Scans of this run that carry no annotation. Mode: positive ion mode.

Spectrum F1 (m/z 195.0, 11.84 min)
88.9 5
125.0 5
132.6 4
135.0 3
137.9 100
138.7 7
176.6 3
195.0 17

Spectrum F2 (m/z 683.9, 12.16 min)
307.6 3
321.5 7
323.9 2
325.1 8
341.8 6
354.9 16
355.5 2
357.0 2
358.4 57
381.3 54
428.8 100
443.9 3
615.1 3
666.5 7

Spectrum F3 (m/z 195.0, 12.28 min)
88.9 9
106.7 5
132.7 14
134.9 3
137.9 100
138.5 5
150.7 3
176.7 8
194.7 37

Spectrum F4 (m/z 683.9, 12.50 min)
238.7 3
266.7 6
309.1 2
325.1 9
342.3 4
354.8 18
357.7 9
358.4 49
363.7 5
365.0 5
381.4 36
428.7 100
488.7 4
660.3 3

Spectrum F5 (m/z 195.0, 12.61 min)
88.7 15
132.8 5
137.3 12
137.9 100
171.5 3
176.9 9
195.0 10

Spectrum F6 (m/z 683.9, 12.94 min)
263.7 2
284.7 5
307.6 3
325.1 8
341.0 4
342.5 3
354.7 17
358.4 39
365.3 4
380.9 3
381.5 23
428.7 100
488.6 5

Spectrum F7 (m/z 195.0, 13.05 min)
88.6 4
122.1 5
129.3 3
132.6 26
137.9 100
150.7 11
195.0 35

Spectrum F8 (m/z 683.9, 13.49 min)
238.6 8
284.8 21
298.0 9
341.5 4
354.8 24
358.5 66
365.0 8
380.7 11
381.6 33
414.6 4
428.7 100
446.3 7
488.8 5
546.9 4

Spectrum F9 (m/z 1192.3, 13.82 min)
516.7 12
779.6 14
951.3 18
953.5 15
1030.4 38
1031.4 64
1032.7 39
1033.5 43
1111.2 100
1112.2 54
1113.3 76
1150.5 11
1151.9 21
1174.3 25

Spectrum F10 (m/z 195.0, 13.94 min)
88.6 28
109.5 23
129.4 17
132.7 17
137.9 100
138.9 8
150.9 3
156.9 9
177.0 6
194.9 25

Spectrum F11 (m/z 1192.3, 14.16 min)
714.5 20
859.6 19
861.5 29
953.4 21
1030.6 34
1031.4 23
1032.5 73
1033.4 24
1034.5 22
1111.3 100
1112.3 89
1113.2 57
1151.9 26
1174.4 18

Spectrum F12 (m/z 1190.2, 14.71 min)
449.0 12
697.7 8
857.5 9
859.6 11
949.6 8
951.3 16
1029.5 14
1030.5 44
1031.4 24
1109.2 100
1110.3 45
1111.1 96
1149.4 13
1172.2 31

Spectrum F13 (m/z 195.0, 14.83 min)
88.7 15
129.1 4
132.6 10
138.0 100
138.9 5
150.6 24
153.9 3
166.2 4
176.8 18
195.0 24

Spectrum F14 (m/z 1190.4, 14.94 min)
686.9 13
861.6 15
949.5 21
951.6 40
1028.4 16
1029.3 30
1030.4 44
1031.4 39
1032.4 30
1109.3 55
1110.3 66
1111.3 100
1150.3 16
1172.2 20

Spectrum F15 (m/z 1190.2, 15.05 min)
590.7 15
1013.2 19
1028.6 27
1029.4 32
1030.5 59
1031.2 19
1032.3 32
1092.1 15
1109.2 92
1110.3 98
1111.3 100
1149.4 29
1150.3 18
1172.1 18

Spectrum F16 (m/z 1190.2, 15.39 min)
688.5 15
859.4 11
860.6 10
951.2 19
1028.5 12
1029.4 19
1030.2 64
1031.3 43
1032.4 20
1109.3 92
1110.3 44
1111.3 100
1150.3 9
1172.1 12

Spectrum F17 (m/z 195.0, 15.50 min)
89.1 8
106.8 3
108.9 3
132.7 24
137.9 100
139.2 3
151.0 12
151.9 18
177.0 8
194.7 37

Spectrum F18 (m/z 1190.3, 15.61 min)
606.5 9
857.4 17
870.0 16
949.5 14
951.5 28
1029.2 21
1030.4 57
1031.4 39
1032.4 16
1109.2 64
1110.2 49
1111.2 100
1149.9 19
1172.2 26

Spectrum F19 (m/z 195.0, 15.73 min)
129.6 3
132.6 30
134.9 10
137.9 100
176.9 8
178.4 7
194.8 12

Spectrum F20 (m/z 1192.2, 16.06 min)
714.8 11
859.5 27
951.5 16
1030.4 38
1031.3 19
1032.5 49
1033.3 35
1094.0 17
1111.2 78
1112.2 68
1113.3 100
1149.8 11
1151.1 13
1174.3 14

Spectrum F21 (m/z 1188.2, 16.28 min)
673.6 6
857.6 30
859.5 9
947.1 7
1027.2 11
1028.4 51
1029.3 42
1030.5 33
1107.3 19
1108.3 26
1109.2 100
1145.8 10
1147.2 9
1170.1 11

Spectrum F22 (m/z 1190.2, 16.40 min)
527.2 15
606.6 10
672.8 11
858.8 12
859.6 14
951.3 9
1028.4 19
1030.3 50
1031.4 11
1109.3 100
1110.2 54
1111.4 73
1150.3 13
1172.3 12

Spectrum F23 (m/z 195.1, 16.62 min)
88.8 12
132.1 4
137.8 100
166.0 13
167.0 4
195.0 29

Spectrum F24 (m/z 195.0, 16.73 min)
70.0 3
88.9 17
132.7 16
137.9 100
139.0 4
151.0 4
159.2 4
176.6 14
178.7 2
194.9 15

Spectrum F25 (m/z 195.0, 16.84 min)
88.9 9
111.9 5
132.7 17
137.9 100
147.6 5
150.7 10
175.3 3
176.6 10
178.5 5
194.9 4

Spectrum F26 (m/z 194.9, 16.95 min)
88.1 3
88.8 16
129.5 14
134.9 4
137.9 100
138.8 2
175.7 3
176.6 3
195.1 4

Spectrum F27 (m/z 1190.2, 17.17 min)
679.6 15
779.2 23
859.5 39
951.7 29
990.4 24
1028.9 23
1029.5 34
1030.4 67
1031.3 16
1032.4 26
1109.0 55
1110.0 50
1111.2 100
1149.9 27

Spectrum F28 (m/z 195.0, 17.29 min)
88.3 6
89.1 10
132.8 9
137.9 100
149.0 3
150.6 6
195.0 13

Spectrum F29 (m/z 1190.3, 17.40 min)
509.7 4
714.9 4
951.5 9
1028.6 15
1029.3 10
1030.4 25
1031.3 14
1032.5 15
1109.2 57
1110.1 40
1111.2 100
1122.4 5
1150.2 4
1172.2 11

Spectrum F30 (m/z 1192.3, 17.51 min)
688.3 11
859.5 21
951.8 14
1030.5 38
1031.5 9
1032.4 45
1033.4 19
1034.4 9
1111.2 100
1112.3 41
1113.3 83
1151.3 24
1152.2 27
1174.3 15

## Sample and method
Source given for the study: six distinct collections of cyanobacteria
Mass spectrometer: LCQ Classic
Preparation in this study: Cyanobacterial extracts fractionated into nine fractions by polarity; LC-MS/MS on an LCQ Classic.
Fraction: A
Title: Molecular networking as a dereplication strategy-Figure 3
